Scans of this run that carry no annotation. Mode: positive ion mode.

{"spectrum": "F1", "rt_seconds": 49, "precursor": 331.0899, "data": [[331.0919,43],[329.1030,11],[329.0633,7],[316.1406,6],[314.0514,18],[287.1439,9],[287.0899,16],[286.0651,13],[277.1392,15],[267.1100,12],[222.0542,14],[202.0783,16],[190.0502,16],[175.0396,16],[159.0978,15],[157.0800,16],[149.0588,100],[149.0386,19],[140.9061,14],[139.0518,18],[134.0441,11],[121.0969,11],[121.0728,12],[107.0713,20],[107.0507,22],[105.0512,17]]}

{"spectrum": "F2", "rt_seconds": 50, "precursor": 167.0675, "data": [[167.0664,100],[150.0151,39],[137.0186,18],[120.0817,38],[119.9186,5],[108.0544,24],[103.9194,5],[84.9584,23]]}

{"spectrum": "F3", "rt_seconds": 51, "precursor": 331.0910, "data": [[331.0901,64],[329.1523,17],[316.1476,24],[315.1322,12],[312.9265,34],[302.0802,17],[296.1939,10],[284.9915,16],[273.1125,25],[264.1305,18],[263.1249,30],[242.0999,15],[227.0167,24],[225.1362,23],[215.1147,12],[213.0924,22],[209.1283,23],[202.0698,23],[197.1126,22],[191.1829,23],[185.1595,21],[183.1057,8],[179.0273,21],[172.1376,36],[172.0697,27],[158.0896,23],[157.0833,20],[149.0600,100],[139.0518,30],[132.1006,14],[121.0399,23],[107.0445,26],[106.0498,25],[105.0349,48],[85.0355,32]]}

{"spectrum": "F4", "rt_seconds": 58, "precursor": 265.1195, "data": [[265.1182,64],[263.1124,20],[250.0947,21],[249.2639,10],[249.0984,62],[248.0976,100],[248.0580,24],[247.8417,18],[247.0147,14],[231.7706,14],[210.9932,20],[199.1030,16],[198.0254,11],[191.0621,20],[189.0880,24],[186.9662,14],[177.0321,15],[164.0136,22],[163.0153,18],[162.0210,61],[144.0057,16],[140.0448,20],[130.0625,30],[116.0134,20]]}

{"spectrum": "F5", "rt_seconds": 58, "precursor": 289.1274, "data": [[289.1285,100],[278.0620,16],[270.2769,23],[231.0865,16],[230.0808,64],[228.0233,19],[183.1007,17],[174.0900,22],[157.0899,32],[131.0820,26],[113.0588,41],[110.0636,24]]}

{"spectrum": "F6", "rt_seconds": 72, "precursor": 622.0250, "data": [[622.0334,100],[604.2164,4],[540.0125,16],[515.0945,11],[514.8866,13],[476.0014,16],[469.9682,12],[457.9875,17],[413.9744,10],[395.9416,17],[383.1520,15],[373.9498,22],[349.9587,16],[338.8752,13],[330.0145,14],[289.9318,11],[268.9852,15],[254.9301,21],[252.9308,15],[246.9270,12],[227.9903,14],[225.9232,20],[211.9286,15],[208.9646,10],[188.1636,11]]}

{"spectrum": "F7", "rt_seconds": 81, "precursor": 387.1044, "data": [[344.2185,15],[297.0616,15],[279.0686,16],[234.0191,15],[227.0797,18],[226.1144,26],[223.0553,12],[208.9958,15],[205.1000,74],[205.0500,54],[199.1027,23],[199.0408,18],[189.0782,16],[188.0712,100],[169.0942,19],[146.0969,24],[146.0619,17],[143.0750,20]]}

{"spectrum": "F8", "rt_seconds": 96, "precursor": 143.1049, "data": [[143.1045,100],[127.0795,18],[125.0983,32],[125.0603,23],[125.0203,24],[124.9557,18],[118.9415,18],[106.0045,14],[99.0032,16],[90.0471,23]]}

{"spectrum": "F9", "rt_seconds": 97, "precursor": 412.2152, "data": [[412.2206,100],[395.0858,12],[394.2090,23],[394.1601,8],[381.6680,10],[377.1682,8],[343.0634,11],[339.0400,11],[326.0252,9],[323.1656,12],[298.0513,8],[267.1146,13],[265.1026,10],[257.1471,8],[256.1268,8],[252.0889,8],[250.1260,10],[239.1107,9],[239.1044,7],[239.0943,8],[226.1086,12],[222.1078,7],[221.1070,9],[220.1237,7],[197.0429,10],[195.1243,12],[183.1032,9],[181.0958,8],[176.0899,9],[157.0730,10],[156.0759,79],[137.8685,9],[136.0484,8],[128.1076,8],[111.0875,10],[110.0719,9]]}

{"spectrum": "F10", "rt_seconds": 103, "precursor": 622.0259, "data": [[558.0232,46],[552.9307,33],[540.6464,33],[540.0012,100],[521.6915,46],[521.6096,72],[508.9881,54],[494.3758,100],[491.7358,15],[485.0901,82],[477.0053,41],[475.9819,69],[455.9906,38],[451.3079,15],[439.1515,49],[416.9536,69],[413.9822,56],[383.0972,54],[349.9623,31],[333.0930,54],[329.9545,44],[327.9626,59],[311.3049,46],[309.1653,23],[307.9619,31],[290.9872,44],[285.9508,64],[254.9236,72],[244.9282,41],[243.9225,62],[229.0378,74],[227.8819,33],[220.9785,74],[211.0915,44],[205.0648,56],[148.1042,59]]}

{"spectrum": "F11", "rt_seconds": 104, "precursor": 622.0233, "data": [[622.0305,100],[558.0234,13],[540.0267,19],[539.9927,19],[490.5399,19],[477.9857,10],[476.0056,10],[458.0002,14],[455.9993,11],[450.1664,7],[450.0650,14],[449.9848,15],[396.9486,9],[395.7037,13],[393.9724,20],[375.9125,23],[373.9613,8],[363.2369,14],[352.8855,19],[347.0366,12],[338.1716,15],[337.1031,9],[329.9566,7],[321.9283,12],[311.9449,24],[310.9959,19],[309.0883,16],[285.9475,10],[269.9430,13],[251.9562,9],[250.9091,18],[247.9200,20],[246.9207,10],[224.9603,10],[197.1017,19],[167.9337,15]]}

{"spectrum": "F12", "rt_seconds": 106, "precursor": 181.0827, "data": [[160.1698,35],[159.9682,60],[157.9721,60],[141.9577,73],[141.0906,80],[123.0818,77],[123.0420,100],[121.0335,73],[112.9502,73],[97.9677,55],[91.0592,92]]}

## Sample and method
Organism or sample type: Homo sapiens
Mass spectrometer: maXis
Study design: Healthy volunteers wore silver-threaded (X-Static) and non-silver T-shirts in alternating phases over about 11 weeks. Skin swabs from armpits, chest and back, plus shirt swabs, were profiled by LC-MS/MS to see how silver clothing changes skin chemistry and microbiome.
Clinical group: healthy
Method: reverse phase C18, positive ESI, Maxis Impact II
Time: Week 3
Material: skin swab, armpit
Study: Lululemon clothes study
